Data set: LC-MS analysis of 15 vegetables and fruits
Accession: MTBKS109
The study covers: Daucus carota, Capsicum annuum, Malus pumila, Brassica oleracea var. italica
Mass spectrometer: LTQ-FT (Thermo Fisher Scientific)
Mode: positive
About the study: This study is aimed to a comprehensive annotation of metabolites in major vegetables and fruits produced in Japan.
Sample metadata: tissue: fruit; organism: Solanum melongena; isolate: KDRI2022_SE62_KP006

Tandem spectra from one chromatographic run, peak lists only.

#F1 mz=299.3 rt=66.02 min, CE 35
[282.3, 1000]
[281.3, 43]
[163.0, 26]

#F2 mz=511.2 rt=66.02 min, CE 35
[319.1, 1000]
[493.2, 99]
[492.3, 51]
[423.3, 44]
[163.0, 43]
[301.1, 38]
[494.2, 29]
[337.2, 28]
[451.3, 24]
[391.0, 24]
[267.2, 23]
[305.1, 20]
[474.2, 20]
[502.5, 20]
[421.4, 20]
[386.4, 17]
[385.0, 17]
[398.4, 17]
[481.7, 16]
[364.6, 16]
[257.1, 16]
[355.0, 16]
[338.2, 16]
[290.1, 14]
[299.5, 14]
[411.5, 14]
[323.5, 13]
[341.2, 13]
[501.8, 13]
[328.5, 12]
[269.2, 11]
[484.9, 11]
[435.4, 10]

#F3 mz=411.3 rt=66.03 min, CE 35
[393.4, 1000]
[392.6, 263]
[401.9, 116]
[365.2, 88]
[370.3, 80]
[375.3, 78]
[394.3, 76]
[347.3, 75]
[339.2, 67]
[367.3, 64]
[226.3, 60]
[305.1, 55]
[294.3, 51]
[185.3, 51]
[189.0, 51]
[293.2, 50]
[334.2, 48]
[187.2, 48]
[162.9, 48]
[319.5, 46]
[299.3, 45]
[307.3, 45]
[310.2, 44]
[225.1, 43]
[336.2, 41]
[325.3, 41]
[379.0, 41]
[376.7, 40]
[352.2, 36]
[337.2, 36]
[295.3, 35]
[267.3, 35]
[286.9, 35]
[349.5, 35]
[360.9, 34]
[128.9, 33]

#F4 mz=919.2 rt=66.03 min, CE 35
[757.2, 1000]
[303.1, 685]
[465.2, 187]
[756.5, 84]
[900.6, 53]
[901.4, 28]
[530.5, 18]
[779.1, 12]
[883.6, 11]
[531.3, 10]

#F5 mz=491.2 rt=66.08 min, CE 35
[299.1, 1000]
[473.3, 64]
[319.2, 47]
[445.4, 41]
[393.5, 27]
[307.3, 26]
[472.4, 25]
[446.9, 23]
[444.5, 23]
[255.0, 22]
[395.5, 19]
[474.3, 18]
[237.2, 18]
[427.1, 17]
[304.4, 16]
[317.1, 16]
[375.2, 14]
[411.2, 13]
[401.1, 13]
[378.3, 11]
[334.4, 11]
[346.8, 11]

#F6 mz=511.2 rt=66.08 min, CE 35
[319.1, 1000]
[493.3, 151]
[301.2, 76]
[492.5, 49]
[319.9, 37]
[382.2, 33]
[494.1, 33]
[483.2, 31]
[437.0, 28]
[388.3, 24]
[396.9, 23]
[349.3, 22]
[424.4, 21]
[430.1, 21]
[435.3, 19]
[354.4, 17]
[392.3, 17]
[451.1, 17]
[321.5, 16]
[416.5, 15]
[373.1, 15]
[272.3, 13]
[452.5, 13]
[471.5, 13]
[380.9, 13]
[174.7, 12]
[501.7, 12]
[251.0, 12]
[166.1, 11]
[287.2, 11]
[235.2, 11]
[311.2, 11]
[361.8, 11]
[355.2, 11]
[378.5, 11]
[475.4, 10]

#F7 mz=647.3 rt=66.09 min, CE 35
[437.2, 1000]
[629.2, 519]
[455.3, 410]
[611.3, 306]
[413.3, 209]
[409.3, 84]
[419.2, 68]
[601.4, 45]
[271.0, 33]
[329.2, 29]
[391.3, 28]
[630.3, 25]
[519.2, 25]
[593.5, 23]
[401.2, 17]
[527.0, 16]
[393.2, 16]
[542.1, 15]
[561.3, 15]
[485.5, 14]
[395.5, 14]
[313.2, 13]
[427.2, 12]
[265.2, 11]
[491.2, 11]
[273.2, 11]
[550.7, 10]

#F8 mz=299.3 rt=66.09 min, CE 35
[282.3, 1000]
[281.2, 62]
[163.0, 34]

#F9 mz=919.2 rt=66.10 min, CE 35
[757.1, 1000]
[303.0, 739]
[465.1, 200]
[900.5, 71]
[901.6, 68]
[627.0, 27]
[531.4, 16]
[358.3, 14]
[447.2, 14]
[883.7, 12]
[668.4, 10]

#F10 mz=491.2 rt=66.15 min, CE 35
[299.1, 1000]
[473.4, 176]
[417.0, 63]
[472.2, 62]
[406.3, 33]
[163.1, 30]
[445.1, 28]
[311.2, 24]
[152.0, 23]
[331.1, 23]
[454.9, 23]
[242.2, 22]
[450.2, 22]
[367.3, 22]
[461.7, 21]
[454.0, 21]
[249.1, 20]
[431.3, 19]
[350.5, 19]
[437.1, 16]
[187.0, 16]
[475.9, 15]
[474.3, 14]
[457.3, 13]
[291.2, 13]
[385.3, 13]
[423.3, 12]
[255.0, 11]

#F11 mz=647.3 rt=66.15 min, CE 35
[437.2, 1000]
[629.2, 550]
[455.3, 483]
[611.3, 342]
[413.3, 218]
[409.3, 82]
[454.6, 69]
[419.4, 33]
[472.8, 23]
[271.3, 23]
[601.1, 21]
[395.4, 19]
[565.4, 18]
[473.5, 18]
[583.2, 17]
[391.4, 10]

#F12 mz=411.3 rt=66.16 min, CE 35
[393.2, 1000]
[375.2, 204]
[365.3, 178]
[290.2, 166]
[351.4, 117]
[279.2, 82]
[267.3, 67]
[295.1, 67]
[353.1, 67]
[349.4, 65]
[394.2, 65]
[203.1, 59]
[334.4, 58]
[280.2, 57]
[187.3, 56]
[402.9, 53]
[313.2, 51]
[399.1, 49]
[160.9, 49]
[263.2, 45]
[291.1, 44]
[341.3, 42]
[380.1, 41]
[387.6, 41]
[194.3, 40]
[391.0, 39]
[314.9, 38]
[370.6, 37]
[298.2, 37]
[357.6, 37]
[231.0, 35]
[180.1, 35]
[255.0, 33]
[378.7, 33]
[347.4, 32]
[333.2, 30]
